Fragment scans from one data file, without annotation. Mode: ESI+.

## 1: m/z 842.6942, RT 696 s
184.073:100 842.694:6

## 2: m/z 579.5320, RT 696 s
579.529:100 550.776:31 325.810:26 386.962:25

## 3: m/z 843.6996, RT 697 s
184.073:100 185.077:18 566.670:6 295.233:6 236.990:5 130.917:5

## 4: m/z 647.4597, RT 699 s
647.452:100 594.483:13 434.407:10 433.815:10 143.045:10 194.041:10 199.084:9

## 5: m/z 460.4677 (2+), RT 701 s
460.465:100 726.616:16 451.958:15 248.866:14 207.794:12 388.760:12 103.226:12 151.095:12 104.983:11 130.831:10

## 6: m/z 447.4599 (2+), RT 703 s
447.458:100 340.320:14 268.299:13 341.354:10 314.328:9 438.452:7 438.950:5 296.809:5 439.446:4 554.595:3

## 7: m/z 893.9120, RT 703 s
341.352:100 607.613:60 535.457:38 746.481:36 751.549:35 631.800:33 431.400:32 230.977:29

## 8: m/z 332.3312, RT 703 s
332.330:100 149.059:24 91.054:7 100.077:3 74.039:3 56.056:3 50.006:3

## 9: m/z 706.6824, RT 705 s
59.061:100 453.542:15 347.034:12 380.984:11

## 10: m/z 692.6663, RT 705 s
264.268:100 630.613:63 612.604:18 478.507:17 238.211:17 418.092:17 248.992:16

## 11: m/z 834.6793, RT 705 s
834.675:100 184.073:23 609.946:18 578.320:15 502.844:14 150.176:13 271.240:12 193.783:12 100.100:11

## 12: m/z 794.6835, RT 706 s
264.267:100 128.975:76 504.220:71 365.072:66 133.958:65 92.000:65 456.133:58 55.988:49 76.948:47 67.071:46

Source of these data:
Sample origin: Homo sapiens
Acquired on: Thermo Q Exactive Orbitrap
Study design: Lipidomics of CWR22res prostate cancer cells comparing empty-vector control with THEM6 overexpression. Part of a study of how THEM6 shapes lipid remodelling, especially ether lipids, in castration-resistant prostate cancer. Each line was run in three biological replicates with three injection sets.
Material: prostate cancer cells
Genotype: THEM6 overexpression
Extract: butanol-methanol 1:1
Strain: CWR22res
Sample: condition: CWR22res_T6_OE
Study: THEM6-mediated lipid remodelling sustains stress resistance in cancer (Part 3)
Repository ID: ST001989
